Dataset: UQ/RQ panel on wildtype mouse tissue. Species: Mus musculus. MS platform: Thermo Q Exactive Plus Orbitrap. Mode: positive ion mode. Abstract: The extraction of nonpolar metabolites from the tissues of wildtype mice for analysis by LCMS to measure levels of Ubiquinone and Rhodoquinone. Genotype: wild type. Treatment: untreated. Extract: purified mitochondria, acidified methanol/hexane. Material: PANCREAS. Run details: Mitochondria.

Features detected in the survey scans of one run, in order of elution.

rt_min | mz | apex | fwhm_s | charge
5.60 | 738.515 | 2.3e4 | 12 | -
5.61 | 688.523 | 4.4e4 | 254 | -
5.61 | 658.510 | 3.5e4 | 248 | 1
5.61 | 732.548 | 3.3e4 | 7 | -
5.61 | 774.442 | 2.7e4 | 6 | -
5.62 | 875.570 | 2.1e4 | 6 | -
5.63 | 841.690 | 3.9e4 | 14 | -
5.64 | 868.742 | 2.9e4 | 10 | -
5.64 | 669.416 | 2.7e4 | 11 | -
5.64 | 897.753 | 2.6e4 | 10 | -
5.64 | 899.719 | 2.5e4 | 4 | -
5.64 | 907.640 | 2.1e4 | 22 | -
5.65 | 660.493 | 3.5e4 | 178 | -
5.65 | 896.754 | 2.6e4 | 7 | -
5.65 | 879.603 | 2.3e4 | 9 | 1
5.65 | 755.696 | 2.2e4 | 13 | -
5.65 | 690.671 | 2.2e4 | 9 | 1
5.67 | 894.746 | 6.0e4 | 4 | -
5.67 | 895.737 | 4.6e4 | 20 | -
5.67 | 892.694 | 3.0e4 | 4 | -
5.68 | 842.701 | 4.1e4 | 17 | -
5.68 | 900.750 | 2.9e4 | 17 | 1
5.69 | 686.643 | 3.5e4 | 6 | 1
5.69 | 893.706 | 3.4e4 | 6 | -
5.70 | 840.759 | 2.2e4 | 8 | -
5.71 | 610.623 | 6.6e4 | 5 | -
5.71 | 845.727 | 2.7e4 | 6 | -
5.71 | 871.740 | 2.6e4 | 17 | -
5.71 | 642.503 | 2.4e4 | 6 | -
5.71 | 669.517 | 2.3e4 | 17 | -
5.72 | 810.581 | 4.7e4 | 6 | -
5.73 | 852.624 | 3.1e4 | 6 | 1
5.74 | 980.746 | 2.1e4 | 7 | 1
5.75 | 693.699 | 3.9e4 | 8 | -
5.75 | 679.470 | 3.6e4 | 4 | -
5.75 | 638.667 | 3.6e4 | 6 | -
5.75 | 750.528 | 3.1e4 | 25 | -
5.75 | 796.541 | 2.9e4 | 5 | -
5.76 | 647.420 | 6.3e4 | 5 | 1
5.76 | 675.666 | 3.3e4 | 8 | 1
5.76 | 771.570 | 2.4e4 | 27 | -
5.78 | 610.612 | 7.8e4 | 12 | -
5.78 | 692.696 | 7.5e4 | 8 | -
5.79 | 697.650 | 5.0e4 | 9 | 1
5.79 | 638.650 | 3.6e4 | 40 | -
5.79 | 786.606 | 2.9e4 | 55 | -
5.79 | 753.534 | 2.8e4 | 15 | -
5.79 | 843.712 | 2.7e4 | 16 | -
5.79 | 745.561 | 2.5e4 | 24 | -
5.79 | 634.639 | 2.5e4 | 10 | -
5.79 | 751.522 | 2.3e4 | 11 | -
5.79 | 700.546 | 2.3e4 | 15 | -
5.80 | 792.577 | 4.0e4 | 38 | -
5.80 | 793.591 | 3.4e4 | 29 | -
5.80 | 857.738 | 2.4e4 | 11 | -
5.81 | 767.535 | 2.8e4 | 92 | -
5.81 | 643.613 | 2.8e4 | 14 | 1
5.83 | 856.735 | 3.6e4 | 10 | -
5.83 | 869.724 | 3.0e4 | 17 | -
5.83 | 897.744 | 2.5e4 | 12 | -
5.83 | 776.585 | 2.4e4 | 6 | -
5.84 | 752.516 | 6.8e4 | 233 | -
5.84 | 838.762 | 3.4e4 | 13 | 1
5.86 | 774.569 | 2.2e4 | 4 | -
5.87 | 802.773 | 2.5e4 | 6 | 1
5.87 | 636.659 | 2.3e4 | 7 | -
5.89 | 946.785 | 7.0e4 | 6 | 1
5.90 | 920.769 | 6.1e4 | 9 | 1
5.90 | 776.749 | 5.1e4 | 6 | 1
5.90 | 687.398 | 3.3e4 | 3 | -
5.90 | 835.576 | 3.2e4 | 24 | -
5.90 | 758.737 | 2.6e4 | 5 | 1
5.90 | 879.601 | 2.6e4 | 13 | -
5.91 | 660.668 | 7.7e4 | 9 | 1
5.93 | 687.385 | 2.3e4 | 5 | -
5.95 | 776.589 | 2.4e4 | 4 | -
5.96 | 895.717 | 2.8e4 | 17 | -
5.98 | 844.747 | 4.2e4 | 7 | 1
5.98 | 902.720 | 3.9e4 | 4 | 1
5.98 | 690.525 | 2.3e4 | 35 | -
5.99 | 901.728 | 6.2e4 | 7 | -
5.99 | 917.691 | 4.1e4 | 10 | 1
5.99 | 875.701 | 3.4e4 | 11 | -
6.00 | 924.802 | 3.1e4 | 10 | -
6.00 | 753.522 | 2.6e4 | 6 | -
6.01 | 921.727 | 2.7e4 | 18 | -
6.03 | 686.407 | 7.9e4 | 93 | -
6.03 | 779.151 | 5.3e4 | 6 | 1
6.03 | 631.624 | 4.1e4 | 75 | -
6.03 | 669.424 | 3.7e4 | 37 | 1
6.03 | 804.562 | 3.3e4 | 49 | -
6.03 | 713.445 | 3.2e4 | 57 | -
6.03 | 893.684 | 3.1e4 | 13 | -
6.03 | 774.446 | 3.0e4 | 14 | -
6.03 | 753.518 | 2.8e4 | 24 | 1
6.03 | 919.705 | 2.6e4 | 22 | -
6.03 | 907.650 | 2.5e4 | 6 | -
6.04 | 776.577 | 2.3e4 | 79 | -
6.04 | 665.585 | 2.3e4 | 10 | -
6.04 | 774.578 | 2.2e4 | 15 | -
